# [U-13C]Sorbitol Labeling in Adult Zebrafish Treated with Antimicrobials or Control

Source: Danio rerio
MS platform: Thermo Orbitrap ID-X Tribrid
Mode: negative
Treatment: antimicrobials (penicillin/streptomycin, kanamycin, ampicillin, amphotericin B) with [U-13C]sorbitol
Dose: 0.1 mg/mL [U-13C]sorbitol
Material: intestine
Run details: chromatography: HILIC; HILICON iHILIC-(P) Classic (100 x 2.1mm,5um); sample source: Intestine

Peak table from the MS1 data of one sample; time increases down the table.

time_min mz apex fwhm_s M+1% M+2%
9.73 409.051 5.8e3 7 - -
9.74 202.079 8.1e3 64 - -
9.75 156.991 2.6e4 14 - -
9.75 96.970 8.6e3 18 - -
9.76 129.019 2.9e4 22 - -
9.76 201.025 8.8e3 61 - -
9.76 129.056 5.7e3 80 - -
9.77 162.982 3.6e4 44 - -
9.78 123.902 1.1e5 4 - -
9.78 182.012 7.3e3 7 - -
9.79 174.957 1.1e5 59 - -
9.79 217.003 4.4e4 63 - -
9.80 147.030 7.4e4 23 - -
9.81 114.936 2.7e4 29 - -
9.81 87.009 1.7e4 23 - -
9.82 141.013 5.3e3 6 - -
9.83 123.902 1.2e5 13 1 47
9.84 209.030 9.6e3 17 - -
9.84 255.109 5.2e3 9 - -
9.84 151.043 4.3e3 33 - -
9.85 191.020 4.6e4 15 - -
9.85 286.060 4.0e4 7 - -
9.85 119.037 1.5e4 10 - -
9.85 141.020 1.3e4 30 - -
9.85 127.897 8.4e3 67 - -
9.85 572.080 4.2e3 7 16 -
9.86 306.085 1.9e4 7 - -
9.86 152.002 7.4e3 7 - -
9.86 324.103 4.3e3 7 - -
9.86 116.036 4.3e3 4 - -
9.86 306.093 4.1e3 10 - -
9.87 328.059 3.9e4 7 8 4
9.87 306.066 1.6e4 5 - -
9.87 613.161 9.8e3 5 21 8
9.87 306.062 4.7e3 10 - -
9.88 387.089 7.7e3 7 13 -
9.89 272.088 7.4e3 7 10 -
9.89 631.178 5.9e3 5 25 -
9.90 264.054 1.2e4 6 11 6
9.90 116.035 5.4e3 5 - -
9.90 76.520 5.1e3 8 - -
9.90 406.097 4.7e3 8 - -
9.91 327.103 8.7e3 7 - -
9.91 290.070 5.0e3 7 18 -
9.92 78.959 3.2e4 4 - -
9.92 147.049 8.6e3 2 - -
9.92 180.030 6.6e3 79 - -
9.93 116.035 5.0e3 6 - -
9.94 102.056 3.1e4 2 - -
9.94 103.040 1.7e4 2 - -
9.94 507.161 4.7e3 6 19 -
9.95 78.959 1.1e5 3 - -
9.95 489.143 1.6e4 6 17 -
9.96 94.981 6.6e3 5 - -
9.97 78.959 1.1e5 3 - -
9.97 242.073 1.0e4 6 - -
9.97 122.985 9.7e3 6 - -
9.97 242.071 4.2e3 9 - -
9.98 175.047 5.8e3 8 - -
9.98 78.959 1.2e5 7 - -
9.98 218.035 4.5e3 10 - -
9.99 293.178 4.3e3 2 - -
10.00 425.147 1.9e4 6 11 -
10.00 147.043 8.3e3 11 - -
10.00 112.988 6.8e3 5 - -
10.01 329.113 9.2e4 6 7 -
10.01 662.104 1.0e4 9 24 10
10.02 293.099 4.9e3 11 - -
10.03 228.051 6.5e3 11 17 -
10.04 169.048 6.3e3 6 - -
10.05 476.166 7.2e3 7 20 -
10.05 122.986 6.2e3 7 - -
10.06 228.049 1.2e4 13 9 -
10.06 217.005 8.3e3 9 - -
10.06 154.027 5.1e3 10 - -
10.06 141.015 4.1e3 4 - -
10.07 242.089 9.3e3 3 - -
10.07 242.091 4.7e3 5 - -
10.08 315.081 9.6e3 10 16 -
10.09 168.028 1.3e4 12 9 -
10.11 78.959 4.6e4 4 - -
10.11 125.900 2.7e4 11 - -
10.12 89.025 1.1e5 13 - -
10.12 168.029 5.1e3 4 - -
10.12 146.026 4.9e3 5 - -
10.13 87.009 8.6e3 4 - -
10.13 120.039 5.6e3 2 - -
10.15 270.082 1.2e4 8 - -
10.15 173.057 6.2e3 9 - -
10.15 283.267 4.4e3 7 - -
10.17 120.038 1.2e4 5 - -
10.17 181.038 5.4e3 7 - -
10.18 125.900 4.4e4 4 - -
10.19 132.030 2.7e4 2 - -
10.19 101.024 1.9e4 32 - -
10.19 141.014 4.5e3 4 - -
10.19 349.075 4.3e3 10 - -
10.20 98.025 5.3e4 11 - -
10.20 177.040 5.5e3 13 - -
10.20 99.007 4.6e3 5 - -
10.21 161.045 2.1e4 11 6 -
10.21 78.959 1.1e4 4 - -
10.22 317.055 2.5e4 7 9 4
10.23 89.025 1.4e5 9 - -
10.23 87.009 1.3e4 16 - -
10.23 75.009 5.0e3 4 - -
10.24 125.900 4.6e4 17 - -
10.26 128.035 2.1e4 5 - -
10.28 89.025 1.3e5 3 - -
10.30 115.003 7.7e3 6 - -
10.30 132.868 7.3e3 58 - -
10.31 88.040 7.6e4 9 2 -
10.31 117.019 4.0e4 25 - -
10.31 214.033 5.9e3 8 - -
10.31 287.050 5.0e3 6 - -
10.32 236.015 4.3e3 8 - -
10.33 160.061 1.3e4 7 8 -
10.33 114.019 4.3e3 13 - -
10.34 217.007 4.7e3 7 - -
10.34 268.077 4.0e3 5 - -
10.35 132.033 1.5e4 8 - -
10.35 403.556 8.5e3 8 12 -
10.35 132.034 6.8e3 11 - -
10.35 132.035 4.8e3 2 - -
10.36 334.126 7.7e4 8 7 2
10.36 115.004 5.9e3 4 - -
10.36 129.056 5.5e3 43 - -
10.36 260.136 5.1e3 11 - -
10.37 96.970 5.0e3 11 - -
10.40 88.004 4.8e3 24 - -
10.40 174.992 4.1e3 33 - -
10.41 116.072 1.6e4 32 - -
10.41 141.012 5.0e3 4 - -
10.42 83.025 1.6e4 33 4 -
10.42 664.118 1.1e4 8 28 -
10.42 75.009 9.7e3 33 - -
10.42 564.186 7.0e3 12 30 -
10.42 121.029 5.9e3 31 - -
10.42 127.015 5.7e3 51 - -
10.43 162.041 4.2e4 7 4 -
10.43 273.038 3.7e4 7 5 2
10.43 144.030 1.3e4 7 - -
10.43 151.043 4.3e3 34 - -
10.44 89.025 1.4e5 5 - -
10.44 503.162 1.4e4 10 21 -
10.44 270.101 6.1e3 34 10 -
10.45 563.183 3.6e4 12 - -
10.45 217.003 3.6e4 48 - -
10.45 73.030 3.3e4 11 2 -
10.47 89.025 1.5e5 4 - -
10.47 155.002 1.4e5 47 1 -
10.47 103.040 3.3e4 42 - -
10.47 114.936 2.4e4 51 - -
10.47 145.050 1.6e4 12 - -
10.47 201.025 6.7e3 58 - -
10.47 121.031 4.7e3 10 - -
10.48 125.900 3.3e4 4 - -
10.51 167.997 6.3e4 7 2 2
10.51 106.041 4.9e3 10 - -
10.52 182.989 1.0e5 57 - -
10.52 99.006 2.2e4 16 - -
10.52 202.079 7.3e3 43 - -
10.54 201.026 5.0e3 4 - -
10.54 101.061 4.4e3 45 - -
10.54 99.020 4.4e3 31 - -
10.55 89.025 1.4e5 2 - -
10.55 130.087 3.1e4 36 - -
10.55 120.038 2.3e4 8 - -
10.55 147.946 7.8e3 55 - -
10.56 111.020 4.6e3 26 - -
10.57 94.981 5.1e4 30 - -
10.57 68.996 4.1e4 19 - -
10.57 112.052 1.5e4 31 - -
10.57 121.031 4.5e3 16 - -
10.58 162.982 3.8e4 57 - -
10.58 223.020 7.5e3 20 - -
10.58 124.040 4.1e3 35 - -
10.59 146.966 8.8e4 11 - -
10.59 232.130 1.1e4 7 - -
10.59 116.934 8.2e3 32 - -
10.60 125.900 3.9e4 3 - -
10.60 118.993 9.3e3 19 - -
10.60 167.998 6.9e3 3 - -
10.60 269.089 5.6e3 9 19 -
10.61 223.021 4.5e3 2 - -
10.62 78.959 1.0e5 2 - -
10.62 127.897 7.6e3 52 - -
10.62 75.009 4.8e3 10 - -
10.65 199.969 4.0e4 7 2 -
10.66 171.002 1.1e4 4 - -
10.67 167.035 3.2e4 4 - -
10.67 253.010 2.7e4 9 5 -
10.68 234.002 1.2e4 7 - -
10.68 295.060 6.4e3 6 - -
10.69 174.016 4.8e4 7 - -
10.69 343.020 4.5e4 5 5 -
10.69 365.002 8.8e3 8 - -
10.70 301.023 4.5e3 6 - -
10.71 89.025 1.2e5 4 - -
10.71 117.019 7.2e4 2 - -
